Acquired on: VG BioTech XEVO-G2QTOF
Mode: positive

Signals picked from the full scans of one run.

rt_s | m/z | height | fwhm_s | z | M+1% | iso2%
591 | 140.994 | 3.2e2 | 0 | - | - | -
592 | 156.991 | 3.7e2 | 4 | - | - | -
592 | 112.519 | 3.2e2 | 2 | - | - | -
592 | 90.508 | 5.2e2 | 2 | - | - | -
592 | 311.252 | 3.2e2 | 2 | - | - | -
595 | 454.284 | 3.5e2 | 1 | - | - | -
595 | 90.506 | 5.2e2 | 1 | - | - | -
596 | 130.050 | 3.8e2 | 2 | - | - | -
596 | 223.986 | 4.5e2 | 1 | - | - | -
596 | 116.070 | 3.6e2 | 1 | - | - | -
596 | 313.269 | 3.7e2 | 1 | - | - | -
597 | 184.986 | 8.8e2 | 2 | - | - | -
597 | 313.275 | 6.1e2 | 2 | - | - | -
597 | 113.017 | 3.5e2 | 1 | - | - | -
597 | 436.284 | 7.8e2 | 3 | - | - | -
598 | 613.398 | 5.9e2 | 1 | 1 | 31 | -
598 | 184.984 | 6.1e2 | 1 | - | - | -
598 | 436.276 | 6.0e2 | 1 | - | - | -
599 | 184.987 | 7.0e2 | 1 | - | - | -
599 | 223.987 | 3.9e2 | 1 | - | - | -
599 | 110.019 | 3.5e2 | 2 | - | - | -
599 | 91.506 | 3.3e2 | 1 | - | - | -
600 | 223.989 | 4.0e2 | 1 | - | - | -
600 | 112.519 | 3.7e2 | 1 | - | - | -
601 | 182.960 | 3.4e2 | 2 | - | - | -
601 | 203.105 | 3.4e2 | 2 | - | - | -
601 | 313.272 | 3.5e2 | 2 | - | - | -
601 | 262.144 | 7.5e2 | 3 | 1 | 21 | -
601 | 161.097 | 6.0e2 | 3 | - | - | -
601 | 110.020 | 5.8e2 | 0 | - | - | -
602 | 498.344 | 4.4e2 | 2 | - | - | -
602 | 278.184 | 5.6e2 | 1 | - | - | -
602 | 186.982 | 4.2e2 | 1 | - | - | -
602 | 614.409 | 3.5e2 | 1 | - | - | -
602 | 613.406 | 3.5e2 | 1 | - | - | -
603 | 141.983 | 5.5e2 | 2 | - | - | -
604 | 284.911 | 3.3e2 | 1 | - | - | -
604 | 186.983 | 3.1e2 | 2 | - | - | -
604 | 111.524 | 3.7e2 | 1 | - | - | -
605 | 141.983 | 6.2e2 | 2 | - | - | -
605 | 90.507 | 4.9e2 | 2 | - | - | -
605 | 156.989 | 3.5e2 | 1 | - | - | -
605 | 184.983 | 5.3e2 | 1 | - | - | -
605 | 186.982 | 3.2e2 | 1 | - | - | -
606 | 130.050 | 3.5e2 | 2 | - | - | -
606 | 113.017 | 3.3e2 | 1 | - | - | -
606 | 129.054 | 3.5e2 | 3 | - | - | -
606 | 111.518 | 3.2e2 | 1 | - | - | -
606 | 91.505 | 3.2e2 | 1 | - | - | -
607 | 111.522 | 4.2e2 | 1 | - | - | -
607 | 186.981 | 3.3e2 | 1 | - | - | -
607 | 182.963 | 3.2e2 | 1 | 1 | 10 | -
608 | 90.505 | 3.3e2 | 2 | - | - | -
608 | 140.995 | 3.5e2 | 2 | - | - | -
608 | 130.050 | 3.5e2 | 1 | - | - | -
608 | 223.986 | 5.9e2 | 3 | - | - | -
610 | 90.511 | 4.0e2 | 1 | - | - | -
610 | 186.980 | 5.1e2 | 6 | - | - | -
611 | 140.996 | 3.2e2 | 1 | - | - | -
612 | 178.988 | 3.2e2 | 1 | - | - | -
612 | 158.963 | 3.4e2 | 1 | - | - | -
612 | 113.018 | 3.5e2 | 1 | - | - | -
612 | 223.989 | 6.7e2 | 1 | - | - | -
612 | 130.049 | 3.9e2 | 3 | - | - | -
612 | 156.991 | 3.6e2 | 3 | - | - | -
613 | 149.025 | 4.7e2 | 1 | - | - | -
613 | 195.994 | 4.3e2 | 1 | - | - | -
613 | 223.985 | 3.8e2 | 1 | - | - | -
613 | 182.961 | 3.3e2 | 1 | - | - | -
613 | 140.992 | 3.4e2 | 1 | - | - | -
614 | 182.963 | 3.3e2 | 1 | - | - | -
614 | 223.994 | 5.5e2 | 1 | - | - | -
614 | 113.017 | 3.4e2 | 1 | - | - | -
615 | 313.272 | 3.4e2 | 1 | - | - | -
615 | 186.981 | 3.4e2 | 2 | - | - | -
615 | 156.993 | 3.8e2 | 1 | - | - | -
615 | 90.508 | 6.5e2 | 2 | - | - | -
616 | 284.913 | 3.7e2 | 1 | - | - | -
616 | 91.506 | 3.8e2 | 1 | - | - | -
616 | 156.990 | 3.4e2 | 1 | - | - | -
617 | 111.522 | 4.8e2 | 2 | - | - | -
617 | 195.995 | 3.2e2 | 1 | - | - | -
617 | 186.978 | 3.8e2 | 1 | - | - | -
617 | 116.070 | 3.7e2 | 1 | - | - | -
617 | 195.992 | 3.2e2 | 2 | - | - | -
617 | 223.987 | 5.0e2 | 3 | - | - | -
618 | 184.986 | 8.7e2 | 2 | - | - | -
618 | 223.991 | 5.4e2 | 2 | - | - | -
618 | 178.991 | 3.3e2 | 2 | - | - | -
618 | 182.961 | 3.3e2 | 1 | - | - | -
618 | 113.018 | 3.2e2 | 2 | - | - | -
618 | 284.912 | 3.4e2 | 1 | 1 | 21 | -
618 | 111.524 | 3.7e2 | 1 | - | - | -
619 | 186.980 | 4.4e2 | 1 | - | - | -
620 | 140.995 | 4.0e2 | 2 | - | - | -
620 | 195.994 | 3.9e2 | 1 | - | - | -
620 | 112.519 | 3.7e2 | 1 | - | - | -
620 | 110.020 | 3.4e2 | 2 | - | - | -
621 | 111.521 | 5.7e2 | 1 | - | - | -
621 | 223.988 | 6.7e2 | 1 | - | - | -
622 | 186.983 | 4.1e2 | 2 | - | - | -
622 | 284.910 | 5.4e2 | 1 | - | - | -
622 | 149.024 | 3.5e2 | 1 | - | - | -
622 | 182.964 | 4.7e2 | 1 | - | - | -
623 | 111.521 | 4.3e2 | 2 | - | - | -
625 | 223.991 | 6.2e2 | 1 | - | - | -
625 | 90.506 | 4.0e2 | 3 | - | - | -
625 | 140.998 | 3.8e2 | 1 | - | - | -
625 | 186.978 | 3.6e2 | 1 | - | - | -
626 | 113.015 | 3.5e2 | 1 | - | - | -
626 | 130.051 | 3.6e2 | 3 | - | - | -
626 | 130.049 | 3.2e2 | 4 | - | - | -
626 | 284.911 | 4.3e2 | 1 | - | - | -
627 | 195.995 | 3.8e2 | 1 | - | - | -
628 | 178.989 | 3.6e2 | 1 | - | - | -
628 | 90.508 | 5.0e2 | 1 | - | - | -
628 | 186.984 | 4.0e2 | 1 | - | - | -
628 | 223.990 | 8.5e2 | 1 | - | - | -
628 | 284.912 | 3.5e2 | 3 | - | - | -
629 | 140.995 | 3.8e2 | 4 | - | - | -
629 | 182.963 | 5.2e2 | 2 | - | - | -
629 | 91.504 | 3.8e2 | 1 | - | - | -
630 | 228.231 | 3.1e2 | 1 | - | - | -
630 | 91.507 | 3.9e2 | 0 | - | - | -
630 | 90.508 | 8.1e2 | 1 | - | - | -
630 | 116.071 | 3.2e2 | 1 | - | - | -
630 | 284.910 | 4.2e2 | 1 | - | - | -
630 | 112.519 | 4.0e2 | 0 | - | - | -
630 | 227.201 | 3.4e2 | 1 | - | - | -
630 | 186.980 | 4.6e2 | 4 | - | - | -
630 | 140.991 | 3.3e2 | 1 | - | - | -
631 | 111.519 | 4.6e2 | 2 | - | - | -
631 | 137.963 | 3.6e2 | 1 | - | - | -
631 | 156.992 | 4.3e2 | 1 | - | - | -
631 | 111.522 | 5.7e2 | 2 | - | - | -
632 | 91.507 | 3.2e2 | 1 | - | - | -
633 | 113.018 | 4.8e2 | 0 | - | - | -
633 | 641.438 | 4.3e2 | 1 | - | - | -
633 | 641.446 | 4.0e2 | 1 | - | - | -
634 | 111.519 | 3.2e2 | 1 | - | - | -
634 | 90.510 | 4.6e2 | 1 | - | - | -
634 | 195.994 | 3.5e2 | 1 | - | - | -
634 | 279.094 | 3.7e2 | 3 | - | - | -
634 | 182.963 | 4.5e2 | 1 | - | - | -
635 | 156.991 | 3.3e2 | 2 | - | - | -
635 | 141.984 | 7.0e2 | 4 | - | - | -
636 | 313.276 | 4.1e2 | 1 | - | - | -
636 | 140.995 | 4.8e2 | 3 | - | - | -
636 | 182.962 | 4.2e2 | 1 | - | - | -
637 | 284.910 | 4.5e2 | 2 | - | - | -
637 | 195.992 | 3.3e2 | 3 | - | - | -
637 | 178.991 | 4.1e2 | 4 | - | - | -
638 | 90.511 | 5.8e2 | 1 | - | - | -
638 | 283.264 | 3.9e2 | 1 | - | - | -
638 | 182.959 | 3.6e2 | 1 | - | - | -
638 | 223.989 | 7.9e2 | 6 | - | - | -
639 | 284.912 | 4.8e2 | 1 | - | - | -
639 | 141.980 | 3.6e2 | 1 | - | - | -
639 | 314.278 | 3.2e2 | 1 | - | - | -
640 | 111.522 | 6.1e2 | 1 | - | - | -
640 | 313.263 | 3.6e2 | 1 | - | - | -
640 | 182.962 | 5.2e2 | 3 | 1 | 21 | -
641 | 110.019 | 3.7e2 | 1 | - | - | -
641 | 112.518 | 3.3e2 | 1 | - | - | -
641 | 90.510 | 3.3e2 | 1 | - | - | -
641 | 141.981 | 4.0e2 | 1 | - | - | -
642 | 90.508 | 4.2e2 | 1 | - | - | -
642 | 110.019 | 3.2e2 | 1 | - | - | -
642 | 184.986 | 7.4e2 | 3 | - | - | -
644 | 141.981 | 3.3e2 | 2 | - | - | -
644 | 90.508 | 3.7e2 | 1 | - | - | -
645 | 279.093 | 3.4e2 | 2 | - | - | -
645 | 353.265 | 6.1e2 | 1 | - | - | -
645 | 261.221 | 6.3e2 | 3 | - | - | -
645 | 184.982 | 4.6e2 | 1 | - | - | -
645 | 223.986 | 4.8e2 | 1 | - | - | -
646 | 279.094 | 3.9e2 | 2 | - | - | -
646 | 223.990 | 4.0e2 | 0 | - | - | -
647 | 90.507 | 3.4e2 | 1 | - | - | -
647 | 283.267 | 3.5e2 | 1 | - | - | -
648 | 368.425 | 6.0e2 | 1 | - | - | -
649 | 633.405 | 3.3e2 | 1 | - | - | -
649 | 368.422 | 6.4e2 | 2 | - | - | -
650 | 313.274 | 3.8e2 | 1 | - | - | -
651 | 656.286 | 6.0e2 | 0 | 1 | 34 | -
651 | 466.410 | 5.2e2 | 2 | - | - | -
651 | 607.269 | 4.8e2 | 1 | - | - | -
651 | 526.441 | 3.3e2 | 2 | - | - | -
651 | 282.281 | 8.0e2 | 2 | 1 | 20 | -
651 | 171.149 | 3.5e2 | 2 | - | - | -
652 | 616.413 | 3.4e2 | 1 | - | - | -
652 | 465.379 | 3.2e2 | 2 | - | - | -
652 | 757.564 | 6.2e2 | 1 | - | - | -
652 | 656.278 | 6.7e2 | 1 | - | - | -
652 | 465.385 | 4.2e2 | 1 | - | - | -
652 | 633.413 | 5.0e2 | 2 | - | - | -
653 | 614.484 | 4.3e2 | 2 | - | - | -
653 | 798.486 | 3.6e2 | 1 | 1 | 57 | -
653 | 609.448 | 3.5e2 | 1 | - | - | -
653 | 599.412 | 7.5e2 | 2 | - | - | -
653 | 149.930 | 4.3e2 | 1 | - | - | -
653 | 600.424 | 3.1e2 | 1 | - | - | -
653 | 758.568 | 6.2e2 | 1 | - | - | -
653 | 617.431 | 4.0e2 | 1 | - | - | -
653 | 223.990 | 3.5e2 | 2 | - | - | -
653 | 600.467 | 6.3e2 | 2 | - | - | -
653 | 466.402 | 4.3e2 | 1 | - | - | -
653 | 188.960 | 3.8e2 | 1 | - | - | -
653 | 615.406 | 8.5e2 | 2 | - | - | -
653 | 465.379 | 6.4e2 | 1 | 1 | 37 | -
653 | 509.403 | 3.4e2 | 1 | - | - | -
653 | 526.427 | 6.1e2 | 1 | - | - | -
653 | 554.457 | 5.5e2 | 0 | - | - | -
653 | 228.232 | 3.6e2 | 1 | - | - | -
653 | 598.489 | 3.5e2 | 1 | - | - | -
653 | 600.458 | 3.9e2 | 1 | - | - | -
653 | 422.386 | 3.9e2 | 1 | - | - | -
654 | 679.435 | 3.4e2 | 2 | - | - | -
654 | 584.473 | 3.3e2 | 2 | 1 | 48 | -
654 | 547.353 | 7.8e2 | 1 | 1 | 20 | -
654 | 421.352 | 6.4e2 | 1 | - | - | -
654 | 758.567 | 4.9e2 | 3 | 1 | 60 | -
654 | 496.422 | 4.7e2 | 0 | - | - | -
654 | 658.503 | 3.9e2 | 3 | - | - | -
654 | 495.388 | 5.0e2 | 1 | - | - | -
654 | 149.023 | 3.6e2 | 4 | - | - | -
654 | 171.150 | 3.6e2 | 1 | - | - | -
654 | 556.442 | 6.3e2 | 2 | 1 | 59 | -
654 | 577.370 | 5.6e2 | 2 | - | - | -
654 | 512.420 | 7.3e2 | 2 | - | - | -
654 | 533.350 | 5.9e2 | 2 | - | - | -
654 | 459.301 | 5.3e2 | 0 | - | - | -
654 | 355.270 | 5.1e2 | 2 | - | - | -
654 | 606.344 | 3.7e2 | 2 | - | - | -
654 | 539.418 | 3.4e2 | 2 | - | - | -
656 | 468.387 | 9.4e2 | 2 | - | - | -
656 | 482.400 | 7.9e2 | 3 | - | - | -
656 | 383.259 | 5.9e2 | 2 | - | - | -
656 | 525.401 | 5.5e2 | 3 | - | - | -
656 | 135.118 | 3.4e2 | 2 | - | - | -
656 | 662.422 | 3.1e2 | 2 | - | - | -
656 | 489.317 | 8.3e2 | 2 | 1 | 23 | -
656 | 451.361 | 6.7e2 | 3 | - | - | -
656 | 409.371 | 5.0e2 | 1 | - | - | -
656 | 406.294 | 4.5e2 | 3 | - | - | -
656 | 483.401 | 4.3e2 | 2 | - | - | -
656 | 125.060 | 3.8e2 | 1 | - | - | -
656 | 195.120 | 3.4e2 | 2 | - | - | -
656 | 424.371 | 3.2e2 | 2 | - | - | -
656 | 598.392 | 3.1e2 | 2 | - | - | -
656 | 642.497 | 3.1e2 | 2 | - | - | -
656 | 317.211 | 7.5e2 | 2 | - | - | -
656 | 601.418 | 4.8e2 | 2 | - | - | -
656 | 221.154 | 4.5e2 | 2 | - | - | -
656 | 504.336 | 4.4e2 | 2 | - | - | -
656 | 702.538 | 4.3e2 | 2 | - | - | -
656 | 438.371 | 4.3e2 | 2 | - | - | -
656 | 597.396 | 3.5e2 | 2 | - | - | -
656 | 401.267 | 7.2e2 | 1 | - | - | -
656 | 197.115 | 5.8e2 | 1 | - | - | -
656 | 782.574 | 4.2e2 | 3 | - | - | -
656 | 407.256 | 4.2e2 | 1 | 1 | 43 | -
656 | 632.395 | 4.0e2 | 1 | - | - | -
656 | 661.421 | 3.4e2 | 1 | - | - | -
656 | 424.362 | 5.8e2 | 1 | - | - | -
656 | 661.404 | 5.4e2 | 1 | - | - | -
656 | 489.333 | 4.8e2 | 1 | - | - | -
656 | 195.126 | 4.3e2 | 1 | - | - | -
656 | 197.120 | 3.4e2 | 2 | - | - | -
656 | 151.098 | 3.3e2 | 2 | - | - | -
656 | 333.296 | 3.2e2 | 1 | - | - | -
656 | 407.330 | 4.9e2 | 2 | - | - | -
656 | 399.195 | 3.9e2 | 3 | - | - | -
656 | 182.126 | 3.6e2 | 3 | - | - | -
656 | 665.400 | 3.3e2 | 1 | - | - | -
656 | 591.389 | 7.5e2 | 3 | - | - | -
656 | 601.426 | 7.1e2 | 1 | - | - | -
656 | 357.241 | 6.9e2 | 1 | - | - | -
656 | 453.399 | 5.0e2 | 3 | - | - | -
656 | 102.128 | 4.5e2 | 1 | - | - | -
656 | 631.392 | 3.8e2 | 3 | - | - | -
656 | 383.253 | 3.6e2 | 1 | - | - | -
656 | 385.291 | 3.3e2 | 1 | - | - | -
656 | 251.048 | 5.8e2 | 2 | - | - | -
656 | 422.363 | 4.4e2 | 1 | - | - | -
657 | 282.278 | 8.2e2 | 1 | - | - | -
657 | 382.248 | 4.7e2 | 1 | - | - | -
657 | 479.356 | 4.6e2 | 1 | - | - | -
657 | 364.318 | 4.4e2 | 1 | - | - | -
657 | 182.131 | 3.6e2 | 1 | - | - | -
657 | 364.344 | 5.5e2 | 1 | - | - | -
657 | 661.413 | 4.7e2 | 1 | - | - | -
657 | 598.477 | 3.3e2 | 1 | - | - | -
657 | 357.234 | 5.7e2 | 2 | - | - | -
657 | 595.341 | 5.7e2 | 1 | - | - | -
657 | 417.271 | 3.6e2 | 1 | - | - | -
657 | 378.324 | 3.2e2 | 1 | - | - | -
657 | 190.957 | 7.1e2 | 3 | - | - | -
657 | 415.279 | 5.3e2 | 2 | - | - | -
657 | 479.346 | 4.0e2 | 1 | - | - | -
657 | 602.426 | 3.7e2 | 1 | - | - | -
657 | 371.101 | 3.4e2 | 1 | - | - | -
657 | 679.436 | 7.2e2 | 4 | - | - | -
657 | 501.092 | 5.3e2 | 1 | - | - | -
657 | 422.356 | 4.4e2 | 1 | - | - | -
657 | 337.216 | 3.3e2 | 0 | - | - | -
657 | 636.416 | 3.2e2 | 1 | - | - | -
657 | 459.303 | 9.4e2 | 1 | - | - | -
657 | 614.485 | 9.0e2 | 3 | - | - | -
657 | 658.511 | 5.2e2 | 3 | 1 | 43 | -
657 | 592.385 | 4.7e2 | 1 | - | - | -
657 | 297.082 | 4.5e2 | 2 | - | - | -
657 | 501.083 | 3.6e2 | 1 | - | - | -
657 | 483.414 | 3.6e2 | 1 | - | - | -
657 | 756.570 | 4.2e2 | 1 | - | - | -
657 | 146.982 | 4.1e2 | 1 | - | - | -
657 | 382.244 | 3.8e2 | 2 | - | - | -
657 | 419.334 | 3.6e2 | 1 | - | - | -
658 | 279.091 | 8.4e2 | 1 | - | - | -
658 | 598.500 | 3.2e2 | 1 | 1 | 61 | -
658 | 591.379 | 8.9e2 | 1 | - | - | -
658 | 602.443 | 7.9e2 | 1 | - | - | -
658 | 554.459 | 7.6e2 | 4 | 1 | 36 | -
658 | 191.180 | 6.8e2 | 2 | 1 | 19 | -
658 | 419.326 | 4.9e2 | 2 | - | - | -
658 | 527.436 | 4.7e2 | 2 | - | - | -
658 | 223.064 | 4.4e2 | 1 | - | - | -
658 | 289.254 | 3.3e2 | 2 | - | - | -
658 | 264.240 | 3.2e2 | 1 | - | - | -
658 | 245.226 | 6.6e2 | 1 | - | - | -
658 | 509.406 | 6.5e2 | 2 | - | - | -
658 | 479.355 | 5.1e2 | 1 | - | - | -
658 | 282.282 | 5.1e2 | 1 | - | - | -
658 | 315.198 | 4.5e2 | 2 | - | - | -
658 | 333.302 | 4.3e2 | 1 | - | - | -
658 | 407.254 | 3.6e2 | 1 | - | - | -
658 | 281.257 | 3.4e2 | 1 | - | - | -
658 | 267.270 | 7.9e2 | 6 | - | - | -
658 | 598.486 | 4.3e2 | 2 | - | - | -
658 | 337.274 | 5.1e2 | 1 | - | - | -
658 | 571.466 | 4.3e2 | 3 | - | - | -
658 | 399.252 | 3.6e2 | 2 | - | - | -
658 | 650.427 | 3.4e2 | 1 | - | - | -
658 | 111.023 | 3.3e2 | 1 | - | - | -
658 | 536.175 | 4.6e2 | 1 | - | - | -
658 | 383.258 | 4.3e2 | 1 | - | - | -
658 | 197.125 | 3.3e2 | 1 | - | - | -
658 | 196.064 | 4.8e2 | 2 | - | - | -
658 | 341.210 | 4.6e2 | 2 | - | - | -
658 | 391.267 | 3.8e2 | 1 | - | - | -
658 | 280.270 | 3.7e2 | 1 | - | - | -
659 | 635.415 | 8.9e2 | 4 | - | - | -
659 | 415.285 | 6.8e2 | 0 | - | - | -
659 | 338.340 | 3.7e2 | 2 | - | - | -
659 | 182.127 | 5.3e2 | 2 | - | - | -
659 | 511.441 | 5.3e2 | 1 | - | - | -
659 | 197.117 | 4.4e2 | 1 | - | - | -
659 | 279.233 | 6.3e2 | 1 | - | - | -
659 | 649.411 | 5.6e2 | 2 | - | - | -
659 | 352.320 | 4.3e2 | 1 | - | - | -
659 | 436.301 | 4.1e2 | 1 | - | - | -
659 | 125.060 | 6.3e2 | 2 | - | - | -
659 | 317.214 | 6.0e2 | 1 | - | - | -
659 | 689.379 | 3.6e2 | 2 | - | - | -
659 | 817.444 | 3.3e2 | 1 | - | - | -
659 | 592.395 | 4.8e2 | 1 | - | - | -
659 | 548.365 | 7.6e2 | 2 | - | - | -
659 | 632.406 | 4.7e2 | 1 | - | - | -
659 | 391.259 | 3.9e2 | 1 | - | - | -
659 | 157.100 | 3.2e2 | 1 | - | - | -
659 | 281.245 | 3.1e2 | 3 | - | - | -
659 | 417.278 | 7.4e2 | 2 | - | - | -
659 | 511.435 | 6.8e2 | 1 | - | - | -
659 | 365.239 | 5.2e2 | 1 | - | - | -
659 | 443.341 | 5.1e2 | 1 | - | - | -
659 | 407.259 | 5.1e2 | 1 | - | - | -
659 | 536.163 | 3.8e2 | 1 | - | - | -
659 | 280.265 | 3.3e2 | 2 | - | - | -
659 | 636.411 | 3.2e2 | 1 | - | - | -
659 | 579.381 | 4.5e2 | 1 | - | - | -
659 | 680.439 | 4.1e2 | 2 | - | - | -
659 | 672.425 | 3.8e2 | 1 | 1 | 46 | -
659 | 250.157 | 3.6e2 | 2 | - | - | -
659 | 460.311 | 6.9e2 | 1 | - | - | -
659 | 317.220 | 5.5e2 | 1 | - | - | -
659 | 573.386 | 4.8e2 | 1 | - | - | -
659 | 207.140 | 4.1e2 | 2 | - | - | -
659 | 195.122 | 3.7e2 | 1 | - | - | -
659 | 507.344 | 3.5e2 | 1 | 1 | 52 | -
659 | 584.429 | 3.5e2 | 1 | - | - | -
659 | 487.358 | 3.4e2 | 2 | - | - | -
660 | 315.195 | 7.3e2 | 3 | - | - | -
660 | 563.387 | 5.4e2 | 2 | - | - | -
660 | 237.151 | 4.9e2 | 2 | - | - | -
660 | 548.356 | 4.4e2 | 2 | - | - | -
660 | 409.277 | 4.3e2 | 2 | - | - | -
660 | 613.389 | 3.8e2 | 3 | - | - | -
660 | 657.371 | 3.7e2 | 2 | - | - | -
660 | 234.159 | 3.4e2 | 1 | - | - | -
660 | 145.101 | 3.3e2 | 3 | - | - | -
